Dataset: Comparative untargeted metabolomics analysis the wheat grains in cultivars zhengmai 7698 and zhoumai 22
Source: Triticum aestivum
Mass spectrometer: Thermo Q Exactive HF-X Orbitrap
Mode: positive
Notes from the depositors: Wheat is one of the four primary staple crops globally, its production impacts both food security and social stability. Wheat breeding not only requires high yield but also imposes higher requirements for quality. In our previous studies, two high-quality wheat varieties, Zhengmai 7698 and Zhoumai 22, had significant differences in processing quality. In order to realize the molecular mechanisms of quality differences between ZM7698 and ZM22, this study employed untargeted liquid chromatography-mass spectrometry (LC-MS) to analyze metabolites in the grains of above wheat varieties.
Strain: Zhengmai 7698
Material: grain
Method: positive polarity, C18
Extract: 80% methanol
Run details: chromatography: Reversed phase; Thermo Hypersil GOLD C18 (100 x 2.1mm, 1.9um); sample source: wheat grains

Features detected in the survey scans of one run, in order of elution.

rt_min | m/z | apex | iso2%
8.07 | 272.1985 | 5.9e6 | -
8.07 | 613.3867 | 5.4e6 | 16
8.08 | 258.2792 | 1.1e7 | -
8.08 | 762.9844 | 5.5e6 | -
8.08 | 121.0174 | 5.0e6 | -
8.08 | 214.2166 | 4.4e6 | -
8.09 | 322.2716 | 2.2e7 | -
8.09 | 167.0227 | 9.7e6 | -
8.09 | 300.2897 | 7.7e6 | -
8.09 | 450.3423 | 6.2e6 | -
8.10 | 335.2191 | 1.4e7 | -
8.11 | 361.2347 | 2.0e7 | -
8.11 | 537.3382 | 7.0e6 | -
8.11 | 367.2454 | 4.3e6 | -
8.11 | 581.3657 | 3.8e6 | -
8.11 | 569.3447 | 3.6e6 | -
8.12 | 449.2872 | 2.1e7 | -
8.12 | 493.3130 | 1.4e7 | -
8.13 | 396.4563 | 6.6e6 | -
8.15 | 183.0628 | 9.4e6 | -
8.15 | 465.3913 | 6.5e6 | -
8.15 | 185.1149 | 6.0e6 | -
8.16 | 309.2400 | 5.7e6 | -
8.16 | 771.4075 | 5.6e6 | -
8.16 | 255.2318 | 5.1e6 | -
8.16 | 343.2141 | 4.9e6 | -
8.16 | 237.2213 | 3.8e6 | -
8.16 | 184.9734 | 3.4e6 | -
8.18 | 537.3557 | 1.8e7 | 6
8.18 | 135.0327 | 9.7e6 | -
8.18 | 103.0070 | 6.5e6 | -
8.18 | 477.3340 | 4.3e6 | -
8.18 | 307.2608 | 4.3e6 | -
8.20 | 325.1624 | 1.1e7 | -
8.20 | 583.3603 | 3.5e6 | -
8.21 | 280.2635 | 1.4e7 | -
8.21 | 298.2740 | 1.3e7 | -
8.21 | 336.2301 | 8.2e6 | -
8.21 | 353.2681 | 4.8e6 | -
8.21 | 655.4908 | 4.6e6 | -
8.21 | 358.1640 | 4.6e6 | -
8.21 | 382.2265 | 3.4e6 | -
8.22 | 315.1929 | 1.5e7 | -
8.23 | 322.2717 | 2.0e7 | -
8.23 | 214.2166 | 1.6e7 | -
8.23 | 267.1931 | 6.0e6 | -
8.23 | 337.2344 | 3.6e6 | -
8.24 | 236.1986 | 1.1e7 | -
8.24 | 873.5149 | 3.4e6 | -
8.25 | 181.0384 | 1.6e7 | -
8.25 | 393.3091 | 3.6e6 | -
8.26 | 364.2819 | 1.7e7 | -
8.26 | 397.2928 | 9.9e6 | -
8.27 | 165.0608 | 4.8e6 | -
8.28 | 133.0346 | 1.8e7 | -
8.28 | 356.9092 | 3.9e6 | -
8.29 | 276.2322 | 1.2e7 | -
8.29 | 220.9346 | 1.1e7 | -
8.29 | 625.3193 | 7.9e6 | -
8.31 | 367.2605 | 3.6e6 | -
8.32 | 394.3290 | 5.1e6 | -
8.33 | 281.2474 | 2.6e7 | -
8.33 | 341.2063 | 1.5e7 | -
8.33 | 299.2580 | 6.9e6 | -
8.33 | 245.2264 | 5.0e6 | -
8.33 | 479.1968 | 4.7e6 | -
8.33 | 367.2152 | 3.8e6 | -
8.34 | 337.2048 | 2.1e7 | -
8.34 | 279.2318 | 1.3e7 | -
8.34 | 263.2369 | 1.2e7 | -
8.34 | 369.2311 | 8.3e6 | -
8.34 | 197.0785 | 6.1e6 | -
8.34 | 411.2093 | 5.6e6 | -
8.34 | 297.2424 | 5.3e6 | -
8.34 | 405.1921 | 4.3e6 | -
8.35 | 537.3032 | 2.3e7 | 6
8.35 | 452.3623 | 1.2e7 | -
8.35 | 437.3026 | 6.7e6 | -
8.35 | 308.2947 | 5.5e6 | -
8.35 | 309.3262 | 4.3e6 | -
8.36 | 111.0208 | 4.4e6 | -
8.37 | 243.1105 | 4.4e6 | -
8.38 | 355.1524 | 1.5e7 | -
8.41 | 366.2613 | 5.9e6 | -
8.42 | 789.3875 | 1.1e7 | 13
8.42 | 314.2089 | 6.6e6 | -
8.42 | 479.3135 | 3.9e6 | -
8.44 | 540.3058 | 2.4e7 | 6
8.44 | 518.3239 | 1.8e7 | -
8.44 | 165.0911 | 5.9e6 | -
8.45 | 293.2086 | 1.3e7 | -
8.46 | 467.3133 | 6.5e6 | -
8.47 | 498.2588 | 2.1e7 | -
8.47 | 476.2769 | 1.7e7 | -
8.47 | 371.1011 | 1.3e7 | 18
8.47 | 223.0636 | 9.5e6 | -
8.47 | 297.0825 | 8.8e6 | -
8.47 | 627.3347 | 8.7e6 | -
8.47 | 313.0772 | 7.0e6 | -
8.47 | 520.2408 | 6.6e6 | -
8.47 | 445.1198 | 5.5e6 | 22
8.47 | 297.0460 | 4.9e6 | -
8.47 | 542.2487 | 4.0e6 | -
8.47 | 463.1305 | 3.6e6 | -
8.47 | 520.2666 | 3.3e6 | -
8.48 | 357.1468 | 4.2e6 | -
8.49 | 431.3882 | 5.3e6 | -
8.49 | 396.3704 | 3.8e6 | -
8.50 | 380.3497 | 6.2e6 | -
8.50 | 463.2817 | 4.8e6 | -
8.51 | 465.2976 | 5.5e6 | -
8.51 | 443.3154 | 4.7e6 | -
8.51 | 365.1934 | 4.3e6 | -
8.52 | 359.1718 | 2.0e7 | -
8.52 | 337.2734 | 7.5e6 | -
8.52 | 263.2369 | 7.2e6 | -
8.52 | 353.2681 | 6.1e6 | -
8.52 | 769.3585 | 5.8e6 | -
8.52 | 439.3183 | 5.1e6 | -
8.52 | 373.2734 | 4.5e6 | -
8.52 | 763.3414 | 4.2e6 | -
8.52 | 277.1377 | 3.9e6 | -
8.53 | 235.2056 | 1.4e7 | -
8.53 | 395.3670 | 1.2e7 | -
8.53 | 295.2243 | 9.0e6 | -
8.53 | 791.5268 | 8.5e6 | -
8.53 | 395.2555 | 7.5e6 | -
8.53 | 502.2901 | 6.9e6 | -
8.53 | 675.5166 | 6.0e6 | -
8.53 | 480.3077 | 4.7e6 | -
8.53 | 355.2839 | 4.6e6 | -
8.54 | 336.1844 | 9.2e6 | -
8.54 | 675.4226 | 8.3e6 | -
8.54 | 217.1951 | 7.0e6 | -
8.55 | 323.2556 | 7.9e6 | -
8.55 | 413.2658 | 4.9e6 | -
8.55 | 312.3623 | 4.4e6 | -
8.55 | 271.1581 | 3.4e6 | -
8.56 | 303.1841 | 1.1e7 | -
8.56 | 374.3626 | 7.5e6 | -
8.56 | 493.4225 | 6.5e6 | -
8.56 | 465.2817 | 5.8e6 | -
8.56 | 331.2242 | 3.8e6 | -
8.57 | 757.5566 | 1.2e7 | -
8.57 | 597.4871 | 5.2e6 | -
8.57 | 786.5027 | 3.5e6 | -
8.58 | 333.2398 | 1.3e7 | -
8.58 | 585.3758 | 6.1e6 | -
8.58 | 451.3182 | 3.9e6 | -
8.60 | 399.1786 | 1.2e7 | -
8.60 | 317.2085 | 9.3e6 | -
8.61 | 395.0623 | 1.4e7 | -
8.62 | 284.3311 | 1.2e7 | -
8.62 | 355.0697 | 6.8e6 | 18
8.62 | 387.0959 | 4.7e6 | -
8.63 | 465.3338 | 2.6e7 | -
8.63 | 756.5532 | 2.5e7 | -
8.63 | 846.5218 | 4.3e6 | -
8.63 | 277.2159 | 3.4e6 | -
8.64 | 425.1090 | 2.4e7 | 17
8.64 | 468.3081 | 2.4e7 | -
8.64 | 294.2420 | 4.9e6 | -
8.65 | 344.2558 | 2.5e7 | -
8.65 | 316.2245 | 1.8e7 | -
8.65 | 322.2737 | 5.4e6 | -
8.65 | 848.5379 | 3.5e6 | -
8.65 | 194.1150 | 3.3e6 | -
8.66 | 278.6391 | 1.5e7 | -
8.66 | 352.2454 | 6.4e6 | -
8.66 | 104.1073 | 5.3e6 | -
8.66 | 507.3286 | 4.1e6 | -
8.66 | 497.3601 | 3.8e6 | -
8.66 | 595.3813 | 3.4e6 | -
8.67 | 778.5351 | 2.6e7 | -
8.67 | 780.5503 | 2.2e7 | -
8.67 | 608.2932 | 1.5e7 | -
8.67 | 481.2322 | 1.4e7 | -
8.67 | 850.5537 | 7.9e6 | -
8.67 | 602.2764 | 6.8e6 | -
8.67 | 551.3546 | 4.6e6 | -
8.67 | 624.2585 | 4.0e6 | -
8.67 | 676.2804 | 3.4e6 | -
8.68 | 507.2717 | 1.1e7 | -
8.68 | 529.2536 | 6.0e6 | -
8.68 | 553.2981 | 4.8e6 | -
8.68 | 351.1828 | 4.6e6 | -
8.68 | 424.4872 | 4.0e6 | -
8.68 | 256.0791 | 3.8e6 | -
8.68 | 551.2354 | 3.6e6 | -
8.68 | 419.2764 | 3.4e6 | -
8.68 | 463.3021 | 3.3e6 | -
8.69 | 245.2263 | 1.2e7 | -
8.69 | 785.3234 | 8.4e6 | -
8.69 | 723.3531 | 7.9e6 | -
8.69 | 335.2559 | 7.0e6 | -
8.69 | 717.3426 | 7.0e6 | -
8.69 | 698.3634 | 5.7e6 | -
8.69 | 570.3201 | 4.3e6 | -
8.70 | 263.2368 | 2.7e7 | -
8.70 | 769.3585 | 1.9e7 | 13
8.70 | 355.2838 | 1.8e7 | -
8.70 | 763.3415 | 1.5e7 | 10
8.70 | 696.4158 | 1.0e7 | -
8.70 | 301.2136 | 9.5e6 | -
8.70 | 373.2347 | 4.0e6 | -
8.70 | 807.3050 | 3.7e6 | -
8.70 | 399.7694 | 3.6e6 | -
8.71 | 477.4386 | 2.2e7 | -
8.71 | 312.1843 | 1.6e7 | -
8.71 | 455.4567 | 6.4e6 | -
8.71 | 229.2296 | 4.1e6 | -
8.72 | 344.2105 | 2.0e7 | -
8.72 | 439.2540 | 3.4e6 | -
8.73 | 760.4884 | 1.9e7 | -
8.73 | 417.2720 | 1.6e7 | -
8.73 | 395.0622 | 1.6e7 | 23
8.73 | 293.2085 | 1.6e7 | -
8.73 | 443.2046 | 1.6e7 | -
8.73 | 481.3286 | 1.3e7 | -
8.73 | 304.2623 | 4.9e6 | -
8.73 | 764.5193 | 4.8e6 | -
8.73 | 315.1906 | 4.5e6 | -
8.73 | 395.2902 | 3.7e6 | -
8.74 | 459.3464 | 3.6e6 | -
8.74 | 765.3868 | 3.6e6 | -
8.75 | 528.3058 | 3.8e6 | -
8.75 | 437.3024 | 3.5e6 | -
8.76 | 425.3411 | 3.9e6 | -
8.77 | 938.5884 | 2.4e7 | -
8.77 | 544.2642 | 5.4e6 | -
8.77 | 258.6235 | 5.2e6 | -
8.77 | 455.2161 | 3.6e6 | -
8.78 | 325.2347 | 2.0e7 | -
8.78 | 522.2566 | 1.8e7 | -
8.78 | 323.2555 | 8.3e6 | -
8.78 | 783.4779 | 4.1e6 | -
8.78 | 516.2392 | 3.7e6 | -
8.79 | 295.2243 | 5.2e6 | -
8.79 | 451.3181 | 4.2e6 | -
8.80 | 411.2864 | 8.2e6 | -
8.80 | 851.5579 | 3.5e6 | -
8.82 | 309.2398 | 1.8e7 | -
8.82 | 487.2308 | 1.6e7 | -
8.82 | 385.2921 | 8.0e6 | -
8.82 | 343.2220 | 6.4e6 | -
8.83 | 352.2453 | 4.7e6 | -
8.84 | 875.5564 | 1.5e7 | -
8.84 | 368.2769 | 1.4e7 | -
8.84 | 631.4907 | 8.5e6 | -
8.84 | 607.3062 | 5.3e6 | -
8.84 | 194.1151 | 4.0e6 | -
8.85 | 677.3711 | 1.8e7 | -
8.85 | 278.1455 | 1.1e7 | -
8.85 | 601.2889 | 5.9e6 | -
8.85 | 499.3245 | 5.4e6 | -
8.85 | 555.2928 | 4.2e6 | -
8.86 | 337.2346 | 3.9e6 | -
8.87 | 288.9219 | 1.5e7 | -
8.87 | 316.2036 | 6.1e6 | -
8.87 | 368.2170 | 4.7e6 | -
8.87 | 591.4981 | 4.1e6 | -
8.88 | 794.6107 | 2.5e7 | -
8.88 | 531.2568 | 1.3e7 | -
8.88 | 513.3188 | 1.0e7 | -
8.88 | 243.2108 | 1.0e7 | -
8.88 | 467.3500 | 7.9e6 | -
8.88 | 430.9136 | 7.1e6 | -
8.88 | 481.3647 | 5.6e6 | -
8.89 | 362.1999 | 1.9e7 | -
8.89 | 411.7691 | 1.7e7 | -
8.89 | 429.3185 | 1.2e7 | -
8.89 | 463.3180 | 1.2e7 | -
8.89 | 424.8966 | 4.6e6 | -
8.89 | 504.3055 | 4.2e6 | -
8.89 | 498.9008 | 3.5e6 | -
8.89 | 442.3396 | 3.4e6 | -
8.90 | 441.3359 | 6.8e6 | -
8.90 | 809.5757 | 6.3e6 | -
8.90 | 413.3023 | 3.7e6 | -
8.91 | 613.4070 | 1.8e7 | 8
8.91 | 553.2976 | 1.1e7 | -
8.91 | 473.3444 | 8.8e6 | -
8.91 | 300.2090 | 5.3e6 | -
8.92 | 348.2871 | 2.0e7 | -
8.92 | 575.2826 | 9.8e6 | -
8.92 | 618.2268 | 4.5e6 | -
8.92 | 942.5391 | 3.8e6 | -
8.93 | 461.3022 | 9.0e6 | -
8.93 | 796.6176 | 4.5e6 | -
8.93 | 483.3448 | 3.9e6 | -
8.94 | 553.2559 | 1.4e7 | -
8.94 | 266.2477 | 5.1e6 | -
8.95 | 387.2052 | 2.2e7 | -
8.95 | 285.2422 | 2.2e7 | -
8.95 | 288.2296 | 2.1e7 | -
8.95 | 393.2220 | 9.7e6 | -
8.95 | 184.1696 | 6.3e6 | -
8.95 | 406.1873 | 5.4e6 | -
8.95 | 221.6173 | 3.8e6 | -
8.95 | 163.1481 | 3.7e6 | -
8.95 | 439.3199 | 3.5e6 | -
8.96 | 507.4883 | 2.4e7 | -
8.96 | 516.3059 | 2.3e7 | -
8.96 | 494.3238 | 1.8e7 | -
8.96 | 344.2169 | 1.2e7 | -
8.96 | 198.1853 | 6.8e6 | -
8.96 | 303.2525 | 6.6e6 | -
8.96 | 370.2261 | 6.2e6 | -
8.96 | 255.2450 | 6.0e6 | -
8.96 | 578.4751 | 5.9e6 | -
8.96 | 619.3095 | 5.4e6 | -
8.96 | 324.2212 | 5.1e6 | -
8.96 | 149.1324 | 4.5e6 | -
8.96 | 273.2214 | 4.3e6 | -
8.96 | 406.2670 | 3.9e6 | -
8.96 | 142.1226 | 3.9e6 | -
8.96 | 371.2283 | 3.8e6 | -
8.96 | 591.4401 | 3.7e6 | -
8.96 | 114.0915 | 3.4e6 | -
8.96 | 297.7239 | 3.4e6 | -
8.97 | 604.2917 | 1.2e7 | -
8.97 | 619.2850 | 8.1e6 | -
8.97 | 678.2971 | 8.1e6 | -
8.97 | 170.1540 | 5.3e6 | -
8.97 | 212.2010 | 5.2e6 | -
8.97 | 156.1384 | 4.8e6 | -
8.97 | 128.1070 | 4.5e6 | -
8.97 | 385.2434 | 4.2e6 | -
8.97 | 135.1167 | 4.0e6 | -
8.97 | 292.2034 | 3.8e6 | -
8.97 | 740.2665 | 3.5e6 | -
8.97 | 184.0734 | 2.5e7 | -
8.97 | 353.2684 | 1.1e7 | -
8.97 | 481.3288 | 8.7e6 | -
8.97 | 104.1073 | 7.9e6 | -
8.97 | 354.2491 | 5.5e6 | -
8.97 | 649.4044 | 4.5e6 | -
8.97 | 641.2664 | 4.3e6 | -
8.97 | 670.4296 | 4.3e6 | -
8.97 | 746.2827 | 4.2e6 | -
8.97 | 1019.6070 | 3.6e6 | -
8.98 | 483.2479 | 2.6e7 | -
8.98 | 590.2439 | 1.3e7 | -
8.98 | 516.2388 | 1.1e7 | -
8.98 | 1301.9017 | 9.6e6 | 59
8.98 | 460.2816 | 9.4e6 | -
8.98 | 338.2767 | 9.3e6 | -
8.98 | 473.1972 | 7.7e6 | -
8.98 | 584.2263 | 5.8e6 | -
8.98 | 487.2126 | 5.7e6 | -
8.98 | 518.2900 | 5.3e6 | -
8.98 | 1041.5878 | 4.7e6 | -
8.98 | 558.2955 | 4.1e6 | -
8.98 | 999.5406 | 3.9e6 | -
8.98 | 537.3820 | 3.9e6 | -
8.98 | 529.2794 | 3.7e6 | -
8.98 | 672.2793 | 3.3e6 | -
8.99 | 258.6233 | 1.2e7 | -
8.99 | 658.2310 | 9.6e6 | -
8.99 | 673.4356 | 4.8e6 | -
8.99 | 663.3359 | 4.7e6 | -
8.99 | 276.2149 | 4.6e6 | -
8.99 | 459.3465 | 4.0e6 | -
8.99 | 726.2179 | 3.8e6 | -
8.99 | 955.5787 | 3.5e6 | -
8.99 | 650.4098 | 3.5e6 | -
8.99 | 610.5762 | 3.4e6 | -
9.00 | 374.3027 | 1.7e7 | -
9.00 | 221.6246 | 4.1e6 | -
9.01 | 605.4231 | 5.5e6 | -
9.01 | 868.5338 | 4.8e6 | -
9.01 | 443.3516 | 4.8e6 | -
9.01 | 884.5254 | 3.5e6 | -
9.02 | 522.2817 | 1.6e7 | -
9.02 | 555.2935 | 1.1e7 | -
9.02 | 1320.8808 | 8.3e6 | 84
9.02 | 534.3630 | 7.5e6 | -
9.02 | 561.3972 | 6.4e6 | -
9.02 | 404.7655 | 5.8e6 | -
9.02 | 546.3202 | 3.8e6 | -
9.02 | 536.3096 | 3.7e6 | -
9.02 | 392.3133 | 3.7e6 | -
9.02 | 516.7886 | 3.5e6 | -
9.03 | 355.2839 | 2.3e7 | -
9.03 | 607.3060 | 2.0e7 | 9
9.03 | 245.2262 | 1.5e7 | -
9.03 | 492.3080 | 1.4e7 | -
9.03 | 601.2887 | 1.4e7 | -
9.03 | 566.2464 | 6.6e6 | -
9.03 | 347.1718 | 6.4e6 | -
9.03 | 561.3011 | 6.3e6 | -
9.03 | 668.9266 | 6.2e6 | -
9.03 | 499.3257 | 3.9e6 | -
9.03 | 1055.6485 | 3.7e6 | -
9.03 | 553.4703 | 3.6e6 | -
9.03 | 649.4489 | 3.4e6 | -
9.03 | 276.2524 | 3.4e6 | -
9.04 | 376.3184 | 2.1e7 | -
9.04 | 514.2900 | 1.8e7 | -
9.04 | 264.2297 | 1.1e7 | -
